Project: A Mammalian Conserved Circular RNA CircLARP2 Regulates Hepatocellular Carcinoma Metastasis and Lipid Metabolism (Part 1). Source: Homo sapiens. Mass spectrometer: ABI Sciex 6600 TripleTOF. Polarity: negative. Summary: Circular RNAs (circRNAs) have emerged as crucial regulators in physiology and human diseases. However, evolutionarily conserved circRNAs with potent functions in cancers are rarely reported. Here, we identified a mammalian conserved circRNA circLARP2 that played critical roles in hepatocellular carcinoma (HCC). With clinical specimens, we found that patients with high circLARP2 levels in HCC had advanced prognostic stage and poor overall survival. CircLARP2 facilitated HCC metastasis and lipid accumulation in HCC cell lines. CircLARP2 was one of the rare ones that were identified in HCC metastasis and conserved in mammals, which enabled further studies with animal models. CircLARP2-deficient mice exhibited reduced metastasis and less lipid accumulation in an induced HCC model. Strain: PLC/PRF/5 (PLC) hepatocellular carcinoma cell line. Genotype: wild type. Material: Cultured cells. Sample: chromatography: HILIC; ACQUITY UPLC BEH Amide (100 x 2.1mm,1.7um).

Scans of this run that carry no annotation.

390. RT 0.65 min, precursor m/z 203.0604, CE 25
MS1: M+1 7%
114.938(7);118.966(8);156.999(6);158.998(5);161.013(100);175.065(2);201.045(2);203.060(25)

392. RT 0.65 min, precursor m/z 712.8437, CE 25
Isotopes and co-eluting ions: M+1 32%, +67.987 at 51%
112.985(18);174.956(18);226.800(7);304.915(100);328.124(6);372.903(15);440.829(9);625.892(7)

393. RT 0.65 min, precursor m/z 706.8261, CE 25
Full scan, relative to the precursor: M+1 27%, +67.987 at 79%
112.985(39);124.986(13);174.957(25);214.145(17);214.167(32);304.915(100);434.873(100)

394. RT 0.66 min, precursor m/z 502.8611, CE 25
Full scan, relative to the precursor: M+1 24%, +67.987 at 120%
174.956(52);304.915(100);366.896(7);366.984(6);424.778(6);434.877(11);434.966(8)

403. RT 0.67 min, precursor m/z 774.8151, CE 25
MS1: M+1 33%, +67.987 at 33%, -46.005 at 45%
112.985(37);176.921(17);301.902(30);304.915(63);351.110(16);374.654(16);434.875(100);502.864(29)

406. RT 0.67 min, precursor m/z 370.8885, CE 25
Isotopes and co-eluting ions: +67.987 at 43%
98.861(9);104.873(10);117.070(10);166.924(100);174.956(41);234.913(18);258.106(10)

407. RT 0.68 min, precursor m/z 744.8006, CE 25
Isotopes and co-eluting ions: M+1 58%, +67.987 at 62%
112.985(99);149.190(31);174.957(33);215.110(100);336.871(31);451.883(43);489.928(33);540.839(52);641.058(38)

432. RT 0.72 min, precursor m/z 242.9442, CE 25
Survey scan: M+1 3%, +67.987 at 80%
146.961(26);174.956(100)

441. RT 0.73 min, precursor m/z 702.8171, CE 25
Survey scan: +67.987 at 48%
106.861(31);112.985(98);136.060(33);174.179(30);174.956(28);189.031(27);278.916(68);294.888(70);304.916(100);346.904(30);414.891(43);472.766(31)

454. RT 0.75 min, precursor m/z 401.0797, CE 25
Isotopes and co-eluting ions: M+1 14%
112.985(18);142.823(7);154.899(8);156.895(10);164.928(8);182.053(8);196.887(17);214.775(7);264.876(32);270.884(8);313.100(39);331.110(100);357.089(66)

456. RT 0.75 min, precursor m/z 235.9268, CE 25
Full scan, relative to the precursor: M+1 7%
87.925(39);94.924(38);103.920(100);104.927(19);119.946(46);123.946(32);146.938(43);148.863(16);152.883(17);190.929(19);217.923(16)

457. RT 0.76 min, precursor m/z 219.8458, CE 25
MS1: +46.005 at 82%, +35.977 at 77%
129.867(2);160.842(15);161.857(2);201.836(1);219.846(100)

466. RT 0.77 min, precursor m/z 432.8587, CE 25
95.536(59);126.398(60);144.619(66);217.042(100);256.766(99)

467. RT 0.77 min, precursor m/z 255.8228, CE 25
219.846(100);255.823(6)

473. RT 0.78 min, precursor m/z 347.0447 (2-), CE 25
75.659(21);85.490(23);113.024(88);122.734(22);153.725(21);161.046(100);216.751(27);252.938(28);281.060(51);290.063(30);292.894(31);310.912(21);364.939(27)

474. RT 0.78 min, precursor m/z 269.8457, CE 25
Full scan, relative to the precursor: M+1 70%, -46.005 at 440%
76.548(33);133.331(30);145.807(35);157.887(31);212.005(37);223.840(100)

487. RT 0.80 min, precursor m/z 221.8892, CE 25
78.985(3);107.050(11);112.985(4);115.920(4);118.899(3);134.894(2);162.839(47);163.040(7);177.913(4);178.087(18);180.067(100);221.889(12)

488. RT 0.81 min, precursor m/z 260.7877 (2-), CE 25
78.918(18);80.916(45);90.525(7);108.548(7);112.986(9);144.869(95);173.898(7);203.082(100);215.458(11);215.480(13);222.843(9);225.065(11)

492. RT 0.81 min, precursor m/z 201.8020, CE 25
106.042(1);107.050(3);128.035(1);141.868(2);159.879(1);164.836(43);166.833(13);201.802(100)

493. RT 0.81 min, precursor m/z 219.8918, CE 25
91.022(47);92.927(15);94.924(10);101.023(6);128.071(14);129.867(6);160.842(100);161.857(6);162.042(4);172.062(16);176.075(6);182.075(4);202.048(4);219.892(26)

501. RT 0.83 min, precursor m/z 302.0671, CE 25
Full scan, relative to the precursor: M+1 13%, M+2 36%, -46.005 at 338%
92.927(100);94.924(19);96.922(13);102.956(12);112.985(16);118.050(13);128.035(23);134.046(11);150.887(8);176.009(33);185.994(75);213.872(21);242.080(69);302.069(15)

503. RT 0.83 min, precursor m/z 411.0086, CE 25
92.927(35);94.924(36);96.922(9);112.985(28);146.983(11);148.980(9);150.886(15);152.883(10);181.100(7);208.846(9);210.843(17);218.059(8);353.051(52);375.032(100)

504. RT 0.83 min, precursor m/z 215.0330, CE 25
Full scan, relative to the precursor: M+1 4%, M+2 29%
89.024(78);92.931(9);94.924(63);96.921(72);146.982(35);148.043(27);154.947(18);157.036(12);161.044(10);173.092(12);179.055(39);215.033(100)

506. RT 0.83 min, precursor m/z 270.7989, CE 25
89.024(13);92.927(35);94.924(65);96.921(11);112.985(2);150.886(4);152.883(26);154.880(13);159.092(3);203.083(100);210.843(5);212.840(8);225.065(33)

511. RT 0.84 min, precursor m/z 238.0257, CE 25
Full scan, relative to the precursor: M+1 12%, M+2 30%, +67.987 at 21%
102.956(9);180.067(100);202.049(6);238.026(46)

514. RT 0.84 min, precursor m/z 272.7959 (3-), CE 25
89.024(15);92.927(54);94.924(39);96.921(26);102.956(16);104.953(24);146.983(100);152.883(19);154.881(24);205.089(25);213.783(21);213.806(18);227.070(14);650.833(10)

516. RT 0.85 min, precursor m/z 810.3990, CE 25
79.038(15);92.927(31);102.956(61);112.985(100);198.073(19);207.806(19);238.934(18);248.961(21);529.299(21);535.250(20);614.301(20);634.975(20)

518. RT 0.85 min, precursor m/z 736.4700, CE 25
92.927(51);102.956(100);112.985(84);170.944(19);228.904(81);238.933(50);296.891(83);306.921(41);374.419(17)

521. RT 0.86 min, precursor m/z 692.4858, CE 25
92.927(33);102.956(40);112.985(100);118.976(25);157.011(46);177.780(25);180.971(30);201.037(43);330.240(27);500.682(27)

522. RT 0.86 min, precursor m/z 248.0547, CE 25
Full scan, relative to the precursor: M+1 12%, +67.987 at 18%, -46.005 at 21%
112.985(6);163.040(3);180.067(100);202.049(24);248.055(8)
